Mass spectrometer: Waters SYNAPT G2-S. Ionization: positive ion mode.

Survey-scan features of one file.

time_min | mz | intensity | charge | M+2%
0.19 | 127.040 | 4.0e2 | - | -
0.44 | 189.047 | 7.4e3 | - | -
0.44 | 143.042 | 5.7e3 | 1 | -
0.44 | 126.973 | 3.4e3 | - | -
0.44 | 126.034 | 7.5e2 | - | -
0.46 | 197.991 | 5.1e3 | - | -
0.46 | 124.036 | 4.9e3 | - | -
0.46 | 100.036 | 1.5e3 | - | -
0.48 | 291.155 | 3.0e3 | - | -
0.49 | 347.122 | 4.2e3 | - | -
0.55 | 705.184 | 5.6e3 | - | -
0.55 | 160.097 | 2.9e3 | - | -
0.55 | 133.081 | 2.0e3 | - | -
0.55 | 689.212 | 1.4e3 | - | -
0.55 | 203.052 | 7.9e2 | - | -
0.55 | 319.161 | 5.0e2 | - | -
0.57 | 189.124 | 8.3e3 | - | -
0.57 | 110.072 | 6.0e3 | - | -
0.57 | 527.158 | 4.8e3 | 1 | -
0.57 | 102.055 | 4.0e3 | - | -
0.57 | 129.103 | 3.4e3 | - | -
0.57 | 152.082 | 3.4e3 | - | -
0.57 | 156.077 | 3.2e3 | - | -
0.57 | 277.090 | 1.9e3 | - | -
0.57 | 248.113 | 1.7e3 | - | -
0.57 | 244.079 | 5.1e2 | - | -
0.59 | 170.093 | 9.2e3 | - | -
0.59 | 187.108 | 6.5e3 | - | -
0.59 | 132.066 | 4.0e3 | - | -
0.59 | 287.137 | 3.5e3 | - | -
0.59 | 245.114 | 3.3e3 | - | -
0.59 | 116.107 | 3.1e3 | - | -
0.59 | 239.139 | 2.9e3 | - | -
0.59 | 351.177 | 1.9e3 | - | -
0.59 | 260.113 | 1.8e3 | - | -
0.59 | 255.134 | 1.7e3 | - | -
0.59 | 228.098 | 1.4e3 | - | -
0.59 | 176.128 | 1.4e3 | - | -
0.59 | 305.134 | 1.4e3 | - | -
0.59 | 147.113 | 1.3e3 | - | -
0.59 | 291.128 | 1.3e3 | - | -
0.59 | 265.086 | 1.1e3 | - | -
0.59 | 197.054 | 9.3e2 | - | -
0.59 | 278.123 | 8.8e2 | - | -
0.59 | 215.103 | 8.6e2 | - | -
0.59 | 301.149 | 8.0e2 | - | -
0.59 | 146.027 | 7.4e2 | - | -
0.59 | 182.081 | 6.7e2 | - | -
0.59 | 867.234 | 6.5e2 | - | -
0.59 | 202.108 | 5.4e2 | - | -
0.61 | 110.060 | 7.3e3 | - | -
0.61 | 186.022 | 7.0e3 | - | -
0.61 | 268.946 | 6.8e3 | - | -
0.61 | 250.038 | 6.2e3 | - | -
0.61 | 124.087 | 3.3e3 | - | -
0.61 | 217.155 | 3.0e3 | - | -
0.61 | 166.098 | 2.9e3 | - | -
0.61 | 204.033 | 2.5e3 | - | -
0.61 | 122.060 | 2.5e3 | - | -
0.61 | 183.114 | 2.4e3 | - | -
0.61 | 333.163 | 2.1e3 | - | -
0.61 | 211.108 | 2.0e3 | - | -
0.61 | 291.155 | 1.8e3 | - | -
0.61 | 112.076 | 1.7e3 | - | -
0.61 | 200.092 | 1.7e3 | - | -
0.61 | 216.098 | 1.6e3 | - | -
0.61 | 186.076 | 1.5e3 | - | -
0.61 | 194.092 | 1.4e3 | - | -
0.61 | 192.032 | 1.2e3 | - | -
0.61 | 308.123 | 1.1e3 | - | -
0.61 | 232.027 | 1.1e3 | - | -
0.61 | 164.037 | 1.1e3 | - | -
0.61 | 290.928 | 1.1e3 | - | -
0.61 | 153.999 | 1.0e3 | - | -
0.61 | 218.103 | 9.5e2 | - | -
0.61 | 332.097 | 7.6e2 | - | -
0.61 | 306.902 | 7.3e2 | - | -
0.61 | 276.119 | 6.6e2 | - | -
0.61 | 206.103 | 5.1e2 | - | -
0.61 | 325.113 | 4.7e2 | - | -
0.63 | 130.123 | 5.1e3 | - | -
0.63 | 133.061 | 4.7e3 | - | -
0.63 | 252.972 | 3.9e3 | - | -
0.63 | 313.052 | 3.7e3 | - | -
0.63 | 138.092 | 3.1e3 | - | -
0.63 | 101.060 | 2.3e3 | - | -
0.63 | 261.144 | 1.9e3 | - | -
0.63 | 426.064 | 1.7e3 | - | -
0.63 | 112.112 | 1.6e3 | - | -
0.63 | 158.027 | 8.8e2 | - | -
0.63 | 306.119 | 5.8e2 | - | -
0.63 | 187.072 | 5.7e2 | - | -
0.63 | 201.124 | 4.2e2 | - | -
0.64 | 407.032 | 9.0e3 | 1 | -
0.64 | 230.990 | 7.5e3 | - | -
0.64 | 136.062 | 7.0e3 | - | -
0.64 | 341.047 | 6.1e3 | - | -
0.64 | 423.013 | 5.8e3 | - | -
0.64 | 152.057 | 4.0e3 | - | -
0.64 | 210.060 | 2.8e3 | - | -
